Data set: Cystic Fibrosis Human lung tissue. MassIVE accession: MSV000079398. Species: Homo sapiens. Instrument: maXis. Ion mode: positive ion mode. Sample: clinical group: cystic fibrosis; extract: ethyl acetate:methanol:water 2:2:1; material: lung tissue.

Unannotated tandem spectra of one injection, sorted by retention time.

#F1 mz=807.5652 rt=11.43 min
ProductMz,height
184.073,100
185.076,5

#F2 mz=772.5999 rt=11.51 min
ProductMz,height
124.998,6
146.981,16
184.072,100
185.078,8
577.519,5
599.493,6
756.555,9
757.559,6
760.579,11
770.599,22
772.594,13

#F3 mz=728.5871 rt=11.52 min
ProductMz,height
124.999,8
184.073,100
185.074,5
711.558,5
726.506,9
728.586,17

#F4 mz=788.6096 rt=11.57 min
ProductMz,height
146.981,8
184.072,100
185.074,15
311.255,5
361.270,7
756.550,5
784.567,7
785.576,9
786.590,16
788.608,24

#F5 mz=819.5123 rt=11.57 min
ProductMz,height
124.997,10
146.981,20
184.073,100
185.074,11
186.079,10
361.271,10
573.474,8
756.549,11
760.585,13
761.573,7
783.565,8
815.687,11
816.702,9
817.689,10

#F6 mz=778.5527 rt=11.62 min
ProductMz,height
146.981,39
184.073,100
185.074,12
265.255,7
361.277,10
577.514,19
599.503,18
723.488,16
734.567,6
774.550,8
775.533,12
775.638,7
776.571,16
778.549,26

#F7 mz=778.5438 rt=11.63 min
ProductMz,height
124.999,5
146.982,32
184.073,100
185.077,9
387.290,10
392.286,4
577.515,13
599.501,8
723.483,7
776.581,8
778.542,18

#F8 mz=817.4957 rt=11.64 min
ProductMz,height
124.997,6
146.979,6
184.073,100
185.076,10
186.075,5
337.271,7
457.232,5
481.229,5
760.580,5
813.683,9
814.681,12
815.612,6
815.688,7
817.495,14

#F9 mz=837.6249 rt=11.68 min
ProductMz,height
146.980,12
184.073,100
185.080,13
337.277,13
363.289,9
387.290,6
647.505,10
648.494,8
651.515,7
782.588,9
783.572,11
834.602,8
835.667,9
837.618,33

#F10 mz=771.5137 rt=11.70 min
ProductMz,height
146.981,17
184.073,100
185.075,8
337.272,11
578.522,4
599.496,6
756.547,12
757.553,5
760.584,22
761.590,8
768.579,5
769.585,6

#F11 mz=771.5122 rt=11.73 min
ProductMz,height
124.998,5
146.981,18
184.072,100
185.074,11
337.269,12
551.497,5
577.521,5
756.543,14
757.556,8
758.554,4
760.582,22
761.587,10
762.590,5
768.582,5

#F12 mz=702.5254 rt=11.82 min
ProductMz,height
95.082,4
184.073,100
185.077,7
339.291,19
340.294,7
364.264,6
365.271,4
702.518,20

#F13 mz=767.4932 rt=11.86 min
ProductMz,height
146.982,24
184.075,100
185.077,14
186.079,11
195.003,14
311.261,9
339.290,9
574.490,17
599.506,9
756.557,22
760.589,18
763.602,13
764.602,10
767.486,19

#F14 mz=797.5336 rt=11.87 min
ProductMz,height
124.998,5
146.980,16
184.073,100
185.078,8
195.005,5
339.289,8
481.231,6
756.558,5
760.588,7
782.570,10
783.575,4
794.509,11
794.605,13
795.606,10

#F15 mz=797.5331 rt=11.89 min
ProductMz,height
124.999,7
146.981,10
184.074,100
185.078,9
195.000,7
339.288,12
361.271,9
599.511,6
760.576,6
782.567,12
794.605,12
795.606,12

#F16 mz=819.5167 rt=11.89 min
ProductMz,height
146.983,14
184.073,100
185.077,20
195.003,39
339.289,30
340.292,25
361.274,23
362.280,21
459.249,20
481.234,28
760.590,16
815.692,15
817.499,37
819.517,84

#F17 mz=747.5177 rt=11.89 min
ProductMz,height
146.983,12
184.073,100
185.077,12
311.256,22
313.273,9
339.287,21
340.298,13
561.471,11
573.503,9
603.537,9
711.484,12
734.566,14
735.574,10
745.550,12

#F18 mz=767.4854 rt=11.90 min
ProductMz,height
146.981,14
184.074,100
185.075,11
186.078,13
195.003,12
311.257,39
312.263,12
313.273,28
337.274,17
339.288,32
340.291,12
756.551,14
760.584,23
763.597,17

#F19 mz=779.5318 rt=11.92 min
ProductMz,height
146.982,100
184.073,87
185.075,9
361.279,6
387.287,12
577.520,26
578.524,9
599.500,31
600.499,15
723.496,13
724.502,7
776.530,8
777.549,6
779.541,13

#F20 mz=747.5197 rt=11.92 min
ProductMz,height
146.982,11
184.073,100
311.258,39
313.273,16
314.279,11
337.278,21
339.288,30
340.290,18
528.471,11
603.534,11
711.513,12
734.576,14
744.586,11
745.584,11

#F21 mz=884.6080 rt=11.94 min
ProductMz,height
146.979,4
184.070,6
283.019,12
284.018,4
463.220,5
603.528,3
611.540,4
746.499,4
782.570,6
783.581,5
817.499,6
818.506,5
850.559,5
884.607,100

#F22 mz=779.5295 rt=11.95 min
ProductMz,height
95.086,6
146.982,100
184.074,94
185.075,6
239.238,7
265.251,5
313.270,6
339.281,5
577.520,29
578.524,7
599.503,26
600.506,9
711.529,7
723.489,13

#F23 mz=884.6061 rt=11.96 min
ProductMz,height
184.075,12
283.018,13
365.116,4
461.202,10
462.201,4
463.216,6
756.546,4
782.549,6
783.564,4
817.499,10
884.608,100

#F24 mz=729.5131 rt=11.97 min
ProductMz,height
184.073,100

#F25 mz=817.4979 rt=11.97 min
ProductMz,height
184.074,100
185.075,7
339.289,12
363.285,6
461.205,14
463.221,11
629.552,5
760.590,5
782.565,5
813.680,10
814.687,17
815.472,5
815.698,12
817.496,23

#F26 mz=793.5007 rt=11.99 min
ProductMz,height
184.073,61
195.003,32
337.274,88
338.277,22
339.287,100
340.293,28
457.233,8
459.246,11
600.506,19
601.517,12
737.512,15
738.514,11
755.517,7
793.496,33

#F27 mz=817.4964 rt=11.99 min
ProductMz,height
184.073,100
185.075,8
198.975,10
339.289,8
363.288,9
461.203,7
463.218,12
464.223,6
760.577,7
813.689,10
814.684,13
815.484,13
815.695,10
817.503,18

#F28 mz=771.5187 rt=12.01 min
ProductMz,height
125.002,4
146.981,14
184.073,100
185.076,8
337.273,17
339.289,12
599.506,12
600.510,8
601.512,5
629.549,5
756.555,5
760.591,30
761.590,17
768.584,8

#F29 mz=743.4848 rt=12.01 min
ProductMz,height
109.101,6
146.984,5
184.074,51
195.003,69
196.012,6
237.219,7
549.491,19
550.491,39
551.496,22
552.497,6
603.543,9
734.563,4
735.569,4
743.485,100

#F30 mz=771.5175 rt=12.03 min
ProductMz,height
95.087,4
146.981,11
184.073,100
185.076,9
337.275,11
339.289,11
599.500,17
600.506,8
629.552,6
756.544,5
760.584,29
761.585,8
768.591,6
769.492,6

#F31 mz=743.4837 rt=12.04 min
ProductMz,height
135.116,8
176.992,6
184.072,63
185.074,7
195.002,100
237.219,7
239.238,6
313.273,5
549.493,16
550.490,38
551.495,33
552.497,5
573.478,5
743.485,97

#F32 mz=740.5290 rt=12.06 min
ProductMz,height
184.073,19
185.075,4
186.078,6
195.002,11
237.219,5
311.256,7
549.487,100
550.490,43
551.494,9
736.577,6

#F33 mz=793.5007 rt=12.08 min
ProductMz,height
184.073,100
185.078,7
195.002,29
313.273,8
337.275,22
338.276,8
339.290,36
340.293,9
457.232,8
600.505,10
601.515,10
737.520,10
782.566,8
793.502,30

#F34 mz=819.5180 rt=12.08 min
ProductMz,height
184.073,62
185.076,17
195.002,100
339.288,35
340.293,20
363.288,13
461.205,21
625.522,26
626.521,46
627.526,38
628.542,12
761.594,13
817.490,13
819.516,79

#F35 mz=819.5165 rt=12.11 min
ProductMz,height
184.073,100
185.077,13
195.003,90
339.289,30
363.289,26
625.517,17
626.524,39
627.528,30
647.511,12
760.575,14
815.695,17
816.716,16
817.499,15
819.518,79

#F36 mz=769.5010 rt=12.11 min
ProductMz,height
146.981,12
184.074,100
185.077,7
195.003,41
575.505,12
576.508,36
577.512,16
629.552,10
700.498,6
756.561,10
760.589,27
761.594,6
766.548,6
769.499,66

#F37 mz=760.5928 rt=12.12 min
ProductMz,height
125.001,7
184.076,100
185.078,15
575.507,8
760.592,77

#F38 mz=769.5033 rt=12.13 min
ProductMz,height
146.983,15
184.074,100
185.077,6
195.003,54
575.510,15
576.510,32
577.516,23
578.517,10
599.502,7
629.545,8
756.551,7
760.588,19
761.598,10
769.501,52

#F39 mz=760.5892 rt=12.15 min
ProductMz,height
125.000,9
184.075,100
185.077,18
575.503,10
760.588,73

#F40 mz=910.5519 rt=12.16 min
ProductMz,height
283.019,100
285.024,17
341.307,13
342.310,7
463.233,8
627.534,16
628.536,33
629.540,22
630.548,12
649.518,12
650.528,9
667.531,8
777.518,8
910.547,38

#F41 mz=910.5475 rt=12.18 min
ProductMz,height
203.053,8
265.009,7
283.018,100
284.022,20
341.305,14
342.307,7
343.310,7
627.532,16
628.536,20
629.538,30
630.531,8
649.511,10
908.526,8
910.547,42

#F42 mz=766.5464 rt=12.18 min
ProductMz,height
146.981,5
184.072,52
185.076,13
186.077,7
195.002,17
313.270,6
575.501,100
576.504,53
577.507,16
762.587,18
763.593,11

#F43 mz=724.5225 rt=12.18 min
ProductMz,height
120.968,9
124.998,8
146.982,8
164.010,5
184.072,100
279.260,7
339.285,8
390.275,8
521.449,5
537.484,23
538.487,6
543.432,6
724.530,17

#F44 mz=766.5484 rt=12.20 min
ProductMz,height
146.981,4
184.073,46
185.076,12
186.078,6
195.003,12
263.237,5
313.272,4
337.272,5
575.503,100
576.506,46
577.509,14
762.592,19
763.594,11

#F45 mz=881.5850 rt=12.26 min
ProductMz,height
149.132,8
184.074,11
185.077,6
198.974,10
247.247,7
265.253,11
283.018,10
286.987,17
339.292,8
603.533,100
604.535,51
605.540,13
877.586,7
878.714,8

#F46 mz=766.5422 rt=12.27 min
ProductMz,height
184.073,76
185.076,27
186.078,10
195.002,22
337.272,13
575.504,100
576.505,55
577.509,12
578.524,8
623.505,13
624.508,8
762.591,31
763.595,20
764.523,12

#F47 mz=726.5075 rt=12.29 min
ProductMz,height
124.998,6
146.983,27
184.074,100
185.078,5
339.289,23
390.280,5
476.313,5
521.458,13
537.487,9
543.436,9
587.537,4
724.526,8
726.508,72

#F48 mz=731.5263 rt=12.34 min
ProductMz,height
184.074,100

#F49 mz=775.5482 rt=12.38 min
ProductMz,height
146.981,7
184.073,98
185.074,14
313.275,9
339.288,100
340.292,30
433.231,7
460.249,6
760.588,8
771.512,17
772.529,20
772.617,10
773.516,13
773.623,7

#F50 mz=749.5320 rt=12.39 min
ProductMz,height
146.984,11
155.011,9
184.072,65
185.075,8
311.255,11
313.271,84
314.275,27
339.289,100
340.290,29
563.506,29
564.498,17
713.511,25
714.516,11
746.581,16

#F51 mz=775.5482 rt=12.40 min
ProductMz,height
124.998,4
146.980,9
184.073,100
185.076,7
339.289,62
340.293,18
433.233,15
459.251,5
460.247,5
761.580,6
771.517,12
772.521,17
773.525,8
773.617,7

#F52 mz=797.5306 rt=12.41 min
ProductMz,height
124.997,7
146.979,11
184.072,100
185.076,10
195.002,15
339.289,60
340.293,43
459.250,49
460.248,10
794.499,12
794.595,9
795.510,18
795.602,11
797.531,63

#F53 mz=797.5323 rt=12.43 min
ProductMz,height
146.981,8
184.073,100
195.002,16
339.287,59
340.292,50
341.297,14
437.204,15
441.238,14
459.250,70
460.252,20
794.602,11
795.514,12
795.605,10
797.531,85

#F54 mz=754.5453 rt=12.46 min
ProductMz,height
146.983,31
184.073,100
339.290,23
340.294,7
551.508,6
563.501,27
564.504,12
613.552,16
614.565,8
697.467,5
726.501,5
727.511,5
752.531,9
754.543,31

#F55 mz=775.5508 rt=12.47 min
ProductMz,height
184.073,98
185.074,11
337.274,5
339.290,100
340.292,28
341.298,6
589.520,10
590.519,6
603.531,6
739.532,11
740.531,7
772.516,4
772.626,4
773.534,4

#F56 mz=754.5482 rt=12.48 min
ProductMz,height
146.982,25
184.074,100
195.001,6
339.291,21
341.300,5
361.276,6
551.508,9
563.503,19
564.508,13
613.550,14
614.558,6
693.438,5
752.520,22
754.543,32

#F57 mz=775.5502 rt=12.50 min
ProductMz,height
146.984,9
184.074,85
339.290,100
340.293,29
341.298,8
589.515,9
739.530,11
740.531,8
741.541,5
761.577,6
771.522,6
772.534,7
772.624,6
773.625,5

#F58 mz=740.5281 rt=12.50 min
ProductMz,height
125.000,12
135.119,8
163.142,8
184.073,100
185.075,20
186.080,13
549.490,8
599.500,50
600.511,16
726.512,11
736.581,20
737.578,11
738.497,12
740.522,25

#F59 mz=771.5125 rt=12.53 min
ProductMz,height
146.980,10
184.072,100
185.074,6
313.269,9
339.287,41
340.292,8
459.251,8
739.528,7
756.544,6
760.574,11
761.582,12
768.574,6
769.503,5
771.511,13

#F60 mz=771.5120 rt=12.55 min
ProductMz,height
146.982,11
184.072,100
195.001,70
198.974,10
265.255,14
339.288,38
577.516,27
578.520,37
579.522,30
599.500,9
600.500,9
767.479,9
768.569,9
771.513,81

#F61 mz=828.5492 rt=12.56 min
ProductMz,height
146.981,29
184.072,100
337.267,5
338.272,5
623.500,9
624.513,6
645.478,14
646.487,6
741.434,5
756.537,5
769.486,6
825.649,6
826.667,9
828.545,62

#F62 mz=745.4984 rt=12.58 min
ProductMz,height
146.980,8
184.073,100
185.080,13
195.002,95
239.236,14
313.273,7
315.276,6
551.503,25
552.506,56
553.513,16
577.518,27
742.544,15
743.540,9
745.501,78

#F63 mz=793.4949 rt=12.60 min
ProductMz,height
146.979,9
184.072,91
185.076,14
198.974,60
337.274,18
339.288,100
340.292,36
341.300,26
603.533,17
739.520,17
740.515,12
782.561,9
783.567,12
793.494,82

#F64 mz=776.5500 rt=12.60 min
ProductMz,height
146.983,4
184.072,100
185.074,6
195.001,15
197.008,4
339.287,17
589.512,5
752.515,4
772.510,14
773.515,8
774.511,5
774.627,10
776.554,4

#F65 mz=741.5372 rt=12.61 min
ProductMz,height
109.099,4
184.072,25
195.001,8
239.234,12
313.271,7
551.501,100
552.506,34
553.506,9
599.502,8
600.506,5

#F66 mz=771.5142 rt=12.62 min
ProductMz,height
184.073,30
195.003,100
239.236,5
339.286,6
577.520,22
578.522,36
579.524,27
580.526,6
771.515,78

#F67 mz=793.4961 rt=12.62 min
ProductMz,height
146.981,12
184.073,82
198.974,87
216.981,14
337.275,11
339.288,84
340.291,24
341.303,13
603.533,23
604.539,20
605.547,18
739.529,24
789.621,11
793.495,100

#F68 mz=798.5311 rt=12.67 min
ProductMz,height
146.980,11
184.072,100
185.076,10
195.001,34
198.973,17
339.286,8
459.249,7
619.464,10
782.555,13
783.571,8
794.500,10
795.598,13
796.615,14
798.535,27

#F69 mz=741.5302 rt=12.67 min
ProductMz,height
95.087,8
146.981,7
184.071,71
195.000,6
239.232,18
240.235,8
313.272,12
551.500,100
552.501,47
553.501,13
554.509,7
597.480,6
599.506,26
600.515,6

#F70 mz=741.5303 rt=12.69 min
ProductMz,height
95.087,14
146.982,6
184.073,40
195.005,9
239.235,13
313.271,13
551.500,100
552.506,33
553.506,9
599.506,27
600.509,14
730.547,8
739.509,7
741.524,9

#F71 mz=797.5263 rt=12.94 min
ProductMz,height
146.981,18
184.071,63
195.002,95
198.973,25
603.534,16
604.536,46
605.540,32
655.565,11
782.558,10
793.492,15
794.492,20
794.594,12
795.509,10
797.526,100

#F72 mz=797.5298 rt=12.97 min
ProductMz,height
146.980,12
184.072,49
195.002,100
198.973,22
265.251,8
339.287,9
603.530,13
604.535,42
605.539,24
655.567,8
782.567,8
793.499,17
794.509,21
797.528,70

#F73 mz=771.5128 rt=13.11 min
ProductMz,height
146.982,12
184.072,84
185.074,15
195.001,66
339.290,7
577.518,29
578.520,48
579.525,27
752.513,7
756.555,10
760.585,12
768.550,11
769.570,7
771.513,100

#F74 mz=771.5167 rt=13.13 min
ProductMz,height
146.982,14
184.073,100
185.076,12
195.003,84
339.295,7
577.522,11
578.524,35
579.525,19
603.531,7
629.561,8
756.554,9
760.586,9
768.555,8
771.516,85

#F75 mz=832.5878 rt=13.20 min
ProductMz,height
146.982,10
184.073,100
185.075,16
198.973,6
463.220,7
649.510,5
651.531,6
666.491,5
725.554,5
747.492,12
828.554,6
829.550,19
830.562,12
832.590,63

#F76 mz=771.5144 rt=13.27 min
ProductMz,height
120.964,8
146.982,10
155.008,6
164.007,8
184.074,100
185.076,9
195.003,27
487.220,8
577.516,10
578.519,10
756.549,5
768.554,23
769.556,22
771.514,41

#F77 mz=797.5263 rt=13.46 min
ProductMz,height
146.981,13
184.072,100
185.081,11
195.002,26
339.286,33
341.304,37
342.304,14
461.260,12
542.489,9
604.535,10
726.551,10
794.602,20
795.609,13
797.535,27

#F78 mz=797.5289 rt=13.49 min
ProductMz,height
146.981,12
184.073,100
185.076,13
195.002,23
339.288,42
340.290,18
341.303,31
342.305,15
459.245,11
605.550,9
793.495,9
794.596,16
795.596,16
797.529,25

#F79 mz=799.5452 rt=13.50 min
ProductMz,height
146.981,18
184.073,100
185.077,13
195.003,33
339.291,13
341.302,22
459.247,25
461.259,32
603.536,12
796.525,23
796.612,16
797.525,25
797.607,15
799.545,44

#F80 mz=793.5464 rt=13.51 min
ProductMz,height
184.072,100
185.080,18
339.287,74
341.301,54
342.308,18
603.534,79
604.538,33
605.552,30
606.552,22
666.482,20
725.547,19
741.545,19
790.532,24
791.548,19

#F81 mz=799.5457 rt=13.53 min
ProductMz,height
184.072,100
195.003,20
339.294,19
340.295,10
341.299,13
342.305,22
361.274,10
441.242,8
459.245,24
461.262,17
786.608,12
796.529,9
797.522,24
799.543,53

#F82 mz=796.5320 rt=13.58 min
ProductMz,height
146.982,13
184.072,100
195.002,17
339.289,52
340.292,21
341.303,55
342.307,15
459.252,11
461.264,14
542.487,10
603.541,11
782.563,11
794.601,21
796.525,12

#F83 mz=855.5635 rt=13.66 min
ProductMz,height
124.999,12
184.073,100
185.073,7
650.503,5
671.506,12
756.547,5
784.498,6
785.488,6
851.656,6
852.462,5
852.705,5
853.679,5
855.570,17

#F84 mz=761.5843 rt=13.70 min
ProductMz,height
184.072,100
185.074,9
757.551,4
761.585,19

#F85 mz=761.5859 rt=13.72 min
ProductMz,height
184.073,100
185.075,7
761.589,12

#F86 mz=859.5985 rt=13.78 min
ProductMz,height
125.001,5
146.980,8
184.071,100
465.235,5
542.482,6
666.473,11
725.561,9
726.545,6
828.544,9
855.562,5
856.538,7
859.599,26

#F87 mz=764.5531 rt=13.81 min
ProductMz,height
184.072,100
185.076,12
625.514,6
760.577,8
761.583,14
762.586,6
764.555,14

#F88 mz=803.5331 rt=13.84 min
ProductMz,height
146.982,8
184.074,100
621.485,6
745.480,4

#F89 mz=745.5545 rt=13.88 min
ProductMz,height
125.000,14
184.073,100
185.079,5
364.250,7
385.266,5
463.214,4
600.495,4
601.501,8
602.526,5
692.525,6
714.500,6
742.535,9
743.537,6
745.552,18

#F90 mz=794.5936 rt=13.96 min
ProductMz,height
146.982,17
184.074,100
185.077,8
621.492,6
782.570,30
783.575,13
784.578,4
786.603,5
792.582,7
794.599,8

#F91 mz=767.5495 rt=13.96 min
ProductMz,height
146.981,10
184.073,100
185.074,9
577.517,8
625.519,12
626.521,9
725.550,9
726.553,8
730.531,6
752.525,8
756.551,6
764.545,12
765.544,10
767.557,19
